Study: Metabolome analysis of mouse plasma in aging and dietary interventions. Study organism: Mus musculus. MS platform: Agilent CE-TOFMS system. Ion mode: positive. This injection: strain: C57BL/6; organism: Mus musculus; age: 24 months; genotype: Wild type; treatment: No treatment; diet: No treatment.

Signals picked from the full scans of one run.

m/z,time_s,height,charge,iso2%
385.298,2367,2.3e3,-,-
64.017,2368,2.6e3,-,-
66.028,2368,8.8e3,-,-
355.281,2369,6.1e3,-,-
116.996,2369,5.2e3,-,-
311.254,2369,4.3e3,-,-
66.550,2370,4.6e3,-,-
66.790,2370,3.7e3,-,-
93.019,2370,6.2e3,-,-
165.008,2370,2.7e3,-,-
67.403,2370,2.4e3,-,-
68.017,2371,4.1e3,-,-
66.024,2372,8.6e3,-,-
66.413,2372,6.0e3,-,-
129.029,2373,9.7e3,-,-
66.160,2374,1.3e4,-,-
101.009,2374,2.4e3,-,-
97.172,2376,3.7e3,-,-
64.868,2376,2.3e3,-,-
68.021,2377,4.3e3,-,-
64.020,2378,3.1e3,-,-
67.332,2378,2.7e3,-,-
68.997,2379,5.6e3,-,-
182.033,2379,2.7e3,-,-
162.995,2380,3.8e3,-,-
165.008,2380,2.8e3,-,-
487.359,2380,2.8e3,-,-
64.016,2380,2.7e3,-,-
93.023,2380,5.6e3,-,-
66.230,2381,7.9e3,-,-
297.245,2381,3.0e3,-,-
66.917,2383,3.3e3,-,-
83.149,2383,2.6e3,-,-
66.258,2386,7.5e3,-,-
66.611,2386,4.4e3,-,-
68.020,2387,3.8e3,-,-
66.785,2388,3.8e3,-,-
182.038,2388,2.8e3,-,-
385.298,2388,2.4e3,-,-
163.001,2389,3.6e3,-,-
195.027,2390,2.4e3,-,-
68.071,2390,2.5e3,-,-
311.254,2392,4.5e3,-,-
66.954,2392,3.2e3,-,-
64.019,2392,2.9e3,-,-
65.799,2394,1.2e4,-,-
129.033,2394,9.8e3,-,-
66.230,2394,8.1e3,-,-
67.304,2394,2.5e3,-,-
69.000,2395,4.6e3,-,-
116.997,2395,4.4e3,-,-
67.138,2395,3.9e3,-,-
64.984,2396,2.7e3,-,-
66.695,2396,4.3e3,-,-
297.238,2396,2.8e3,-,-
64.021,2396,2.5e3,-,-
355.281,2398,6.3e3,-,-
129.029,2398,9.6e3,-,-
66.578,2398,4.5e3,-,-
197.229,2398,2.4e3,-,-
83.149,2399,2.6e3,-,-
66.597,2400,4.5e3,-,-
215.019,2401,8.2e3,1,-
193.036,2401,4.8e3,-,-
175.024,2401,4.6e3,-,-
263.004,2401,3.7e3,-,-
66.029,2402,8.5e3,-,-
162.995,2402,4.2e3,-,-
413.323,2402,3.7e3,-,-
101.009,2402,2.4e3,-,-
67.219,2403,2.9e3,-,-
87.081,2403,2.6e3,-,-
267.234,2403,2.3e3,-,-
66.160,2404,1.3e4,-,-
107.072,2404,3.4e3,-,-
385.291,2404,2.4e3,-,-
65.865,2405,1.0e4,-,-
66.738,2405,4.0e3,-,-
183.215,2405,2.3e3,-,-
385.298,2406,2.4e3,-,-
83.149,2410,2.5e3,-,-
101.009,2412,2.3e3,-,-
65.799,2412,1.2e4,-,-
66.756,2412,3.9e3,-,-
165.008,2413,2.8e3,-,-
487.358,2414,2.9e3,-,-
385.298,2414,2.3e3,1,-
66.187,2414,1.2e4,-,-
162.996,2414,4.4e3,-,-
67.408,2414,2.3e3,-,-
64.984,2415,2.6e3,-,-
101.013,2415,2.6e3,-,-
66.601,2416,4.6e3,-,-
66.253,2417,7.7e3,-,-
67.493,2417,2.3e3,-,-
67.474,2418,2.3e3,-,-
66.917,2419,3.2e3,-,-
65.860,2420,1.1e4,-,-
68.018,2421,4.0e3,-,-
129.033,2422,9.5e3,-,-
251.073,2422,2.6e3,-,-
55.037,2423,1.1e4,-,-
66.625,2423,4.5e3,-,-
87.080,2423,2.8e3,-,-
107.072,2424,3.6e3,-,-
65.841,2424,1.1e4,-,-
65.902,2424,9.6e3,-,-
297.245,2425,2.5e3,-,-
66.191,2426,1.2e4,-,-
311.260,2426,4.2e3,-,-
165.015,2426,2.8e3,-,-
385.290,2426,2.5e3,-,-
66.606,2428,4.6e3,-,-
67.025,2430,3.2e3,-,-
487.359,2430,2.9e3,-,-
129.029,2432,1.1e4,-,-
66.728,2432,4.1e3,-,-
66.705,2432,4.1e3,-,-
55.037,2433,1.1e4,-,-
67.161,2434,4.1e3,-,-
66.676,2434,4.2e3,-,-
66.160,2435,1.3e4,-,-
116.996,2435,4.7e3,-,-
83.149,2435,2.6e3,-,-
67.417,2435,2.3e3,-,-
66.371,2436,6.3e3,-,-
67.021,2436,3.4e3,-,-
129.033,2438,9.9e3,-,-
66.691,2438,4.0e3,-,-
182.033,2440,3.1e3,-,-
65.963,2441,9.1e3,-,-
385.297,2442,2.3e3,-,-
487.361,2443,2.9e3,1,-
182.038,2443,2.8e3,-,-
64.019,2444,3.0e3,-,-
66.634,2445,4.3e3,-,-
67.417,2446,2.4e3,-,-
68.019,2446,4.1e3,-,-
183.215,2446,2.3e3,-,-
66.841,2447,3.4e3,-,-
66.182,2448,1.1e4,-,-
67.219,2448,2.9e3,-,-
66.206,2449,8.7e3,-,-
66.230,2450,8.0e3,-,-
413.330,2451,3.5e3,-,-
97.216,2451,2.3e3,-,-
66.893,2452,3.6e3,-,-
68.071,2452,2.5e3,-,-
67.243,2453,2.7e3,-,-
153.035,2454,7.3e3,-,-
66.206,2454,9.5e3,-,-
162.995,2455,4.0e3,-,-
163.993,2456,2.9e3,-,-
116.996,2456,5.7e3,-,-
101.009,2456,2.8e3,-,-
185.006,2456,2.3e3,-,-
297.238,2458,2.6e3,-,-
66.389,2458,6.0e3,-,-
68.017,2459,3.8e3,-,-
97.216,2459,2.2e3,-,-
487.358,2460,2.9e3,-,-
55.037,2460,9.9e3,-,-
68.022,2461,4.0e3,-,-
66.973,2461,3.1e3,-,-
129.029,2462,1.0e4,-,-
385.291,2462,2.5e3,-,-
66.160,2463,1.3e4,-,-
182.038,2463,2.7e3,-,-
162.995,2464,4.0e3,-,-
67.304,2464,2.5e3,-,-
68.076,2465,2.4e3,-,-
195.026,2465,2.3e3,-,-
66.898,2467,3.4e3,-,-
64.976,2467,2.6e3,-,-
107.072,2468,3.5e3,-,-
165.015,2468,2.9e3,-,-
267.228,2468,2.7e3,-,-
311.254,2469,4.8e3,-,-
68.022,2469,4.1e3,-,-
101.013,2469,2.3e3,-,-
116.986,2470,4.9e3,-,-
66.643,2472,4.3e3,-,-
182.033,2473,2.9e3,-,-
67.030,2474,3.3e3,-,-
83.149,2474,2.6e3,-,-
68.023,2475,3.9e3,-,-
107.069,2475,3.7e3,-,-
129.033,2476,1.1e4,-,-
443.342,2477,3.7e3,-,-
67.427,2477,2.4e3,-,-
66.531,2480,5.0e3,-,-
385.297,2480,2.5e3,-,-
107.072,2482,3.2e3,-,-
182.038,2482,2.8e3,-,-
67.417,2482,2.4e3,-,-
116.996,2483,4.6e3,-,-
487.358,2483,2.9e3,-,-
55.037,2484,9.8e3,-,-
66.253,2485,7.5e3,-,-
66.160,2486,1.3e4,-,-
